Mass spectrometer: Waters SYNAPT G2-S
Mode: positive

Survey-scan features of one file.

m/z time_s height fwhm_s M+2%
779.148 339 7.3e2 14 -
167.118 339 5.9e2 8 -
139.123 339 5.5e2 6 -
427.134 341 2.6e3 5 -
166.085 341 1.9e3 6 -
293.062 341 1.4e3 8 -
227.126 341 9.3e2 6 -
191.106 341 7.9e2 5 -
759.214 341 7.9e2 7 40
337.090 341 7.9e2 12 -
364.098 341 7.6e2 5 -
227.102 341 7.2e2 31 -
413.121 341 6.4e2 11 -
380.073 341 6.3e2 7 -
255.146 341 5.9e2 6 -
431.095 342 2.3e3 6 -
255.064 342 2.0e3 7 -
111.055 342 1.9e3 7 -
236.149 342 9.6e2 6 -
209.116 342 8.2e2 13 -
469.051 342 6.7e2 6 -
206.043 342 6.5e2 18 -
453.077 342 6.4e2 6 -
157.060 343 2.6e3 7 -
256.069 343 7.4e2 13 -
271.060 344 1.5e3 8 -
186.087 344 1.4e3 5 -
164.994 344 1.0e3 4 -
378.982 344 9.9e2 5 -
200.102 344 7.1e2 10 -
447.089 344 6.7e2 11 -
199.020 344 6.3e2 7 -
238.073 344 6.3e2 10 -
271.182 344 6.1e2 11 -
834.233 344 5.2e2 36 -
323.112 344 5.1e2 8 -
216.031 345 1.5e3 5 -
141.066 345 1.5e3 8 -
262.037 345 1.2e3 5 -
136.075 345 6.7e2 6 -
333.140 345 6.6e2 8 -
382.049 346 1.5e3 15 -
398.023 346 1.4e3 14 -
355.262 347 2.0e3 5 -
221.128 347 1.4e3 13 -
146.117 347 9.7e2 7 -
201.072 347 7.7e2 11 -
294.179 347 7.2e2 8 -
183.073 347 6.3e2 6 -
593.327 347 5.3e2 5 -
240.095 348 2.2e3 10 -
373.273 348 1.2e3 5 -
304.164 349 2.7e3 6 -
705.377 349 2.2e3 5 -
146.081 349 1.2e3 7 -
254.110 349 1.2e3 6 -
100.075 349 8.3e2 9 -
132.101 350 1.6e3 7 -
279.169 350 1.3e3 7 -
277.153 350 8.4e2 6 -
187.107 350 7.3e2 6 -
267.133 350 6.5e2 38 -
258.109 350 6.2e2 8 -
199.107 350 6.1e2 9 -
116.070 350 5.3e2 32 -
317.120 350 5.1e2 7 -
252.064 351 1.5e3 5 -
269.111 351 1.4e3 6 -
293.121 353 2.8e3 9 -
309.095 353 2.1e3 9 -
229.128 353 1.6e3 9 -
253.129 353 1.3e3 8 -
166.097 353 1.3e3 9 -
233.050 353 1.3e3 5 -
194.042 353 1.0e3 5 -
227.042 353 9.3e2 5 -
249.024 353 9.0e2 7 -
172.060 353 5.8e2 5 -
129.065 353 5.1e2 13 -
152.081 354 1.9e3 6 -
264.998 354 5.5e2 5 -
110.071 355 2.9e3 7 -
156.076 355 1.6e3 6 -
180.076 355 1.2e3 7 -
220.068 355 8.1e2 6 -
181.037 357 1.1e3 7 -
282.181 357 1.0e3 8 -
187.045 357 9.2e2 6 -
102.054 357 6.2e2 13 -
222.160 357 5.9e2 13 -
381.174 357 5.5e2 7 -
459.136 357 5.2e2 8 -
515.539 357 5.1e2 10 -
240.053 358 2.8e3 7 -
343.063 358 1.2e3 8 -
209.128 358 9.2e2 21 -
307.099 358 8.5e2 7 -
252.159 358 8.4e2 9 -
222.043 358 7.1e2 11 -
125.070 358 7.0e2 12 -
145.049 358 6.4e2 11 -
381.017 358 5.8e2 8 -
147.092 358 5.8e2 10 -
204.032 358 5.2e2 7 -
104.070 359 9.9e2 6 -
196.096 359 8.5e2 7 -
359.036 359 5.8e2 8 -
271.060 360 2.2e3 5 -
185.092 360 1.5e3 4 -
280.164 360 1.3e3 12 -
204.134 360 1.2e3 8 -
136.014 360 7.7e2 5 -
134.096 360 7.1e2 12 -
230.113 360 5.2e2 6 -
283.139 361 2.7e3 21 -
758.218 361 1.5e3 24 -
153.040 361 1.4e3 6 -
200.102 361 1.3e3 4 -
685.201 361 1.1e3 38 -
303.111 361 1.1e3 7 59
239.139 361 1.1e3 11 -
832.238 361 1.1e3 20 -
127.050 361 1.0e3 4 -
214.118 361 8.4e2 5 -
245.149 361 7.8e2 8 -
227.139 361 5.8e2 15 -
182.093 361 5.3e2 6 -
158.118 361 5.1e2 13 -
413.123 362 1.3e3 5 -
238.074 362 1.2e3 5 -
202.071 362 7.9e2 8 -
241.129 362 7.6e2 20 -
326.085 362 7.4e2 9 -
224.091 362 7.1e2 13 -
386.215 362 7.0e2 8 -
140.082 362 5.8e2 7 -
201.984 362 5.5e2 4 -
190.118 363 1.9e3 17 -
159.028 363 1.8e3 6 -
144.044 363 1.7e3 6 -
697.147 363 1.5e3 4 -
242.157 363 1.3e3 27 -
269.123 363 1.2e3 9 -
173.092 363 1.0e3 11 -
116.049 363 9.8e2 5 -
272.075 363 7.3e2 4 -
413.997 363 7.2e2 11 -
461.259 363 6.4e2 9 -
262.127 363 5.8e2 21 -
120.011 363 5.7e2 6 -
759.219 364 1.0e3 12 -
204.068 364 1.0e3 7 -
185.039 364 5.6e2 8 -
256.069 365 1.4e3 5 -
159.076 365 8.6e2 5 -
347.070 365 6.4e2 10 -
155.081 366 1.9e3 18 -
275.159 366 1.2e3 13 -
290.149 366 1.0e3 6 -
486.501 366 9.9e2 51 -
265.128 366 6.2e2 9 -
256.165 366 6.0e2 10 -
155.044 366 5.9e2 6 -
115.086 366 5.2e2 5 -
334.175 367 1.0e3 21 -
164.117 368 2.5e3 19 -
686.206 368 8.3e2 16 -
293.121 369 2.3e3 6 -
311.036 369 1.4e3 6 -
253.129 369 1.1e3 10 -
290.123 369 8.4e2 33 -
104.042 369 8.2e2 20 -
327.010 369 6.4e2 10 -
113.023 370 2.7e3 7 -
136.048 373 9.6e2 14 -
189.087 374 2.3e3 8 -
281.098 374 8.0e2 7 -
437.153 374 5.5e2 14 -
143.034 375 1.1e3 13 -
265.154 376 1.9e3 8 -
224.090 376 6.9e2 6 -
302.117 376 6.3e2 9 -
382.108 376 6.1e2 8 -
277.118 376 5.1e2 4 -
343.062 377 1.2e3 5 -
202.071 377 6.7e2 10 -
145.049 377 6.7e2 10 -
381.019 377 6.0e2 4 -
239.139 378 1.1e3 5 -
269.124 378 9.1e2 5 -
325.088 379 2.5e3 6 -
204.068 379 1.2e3 6 -
134.096 379 6.2e2 6 -
395.096 380 2.2e3 18 -
326.088 380 1.3e3 6 -
154.134 380 8.3e2 17 -
217.154 380 8.0e2 27 -
323.216 380 7.5e2 4 -
154.058 381 5.4e2 17 -
525.282 382 9.1e2 4 -
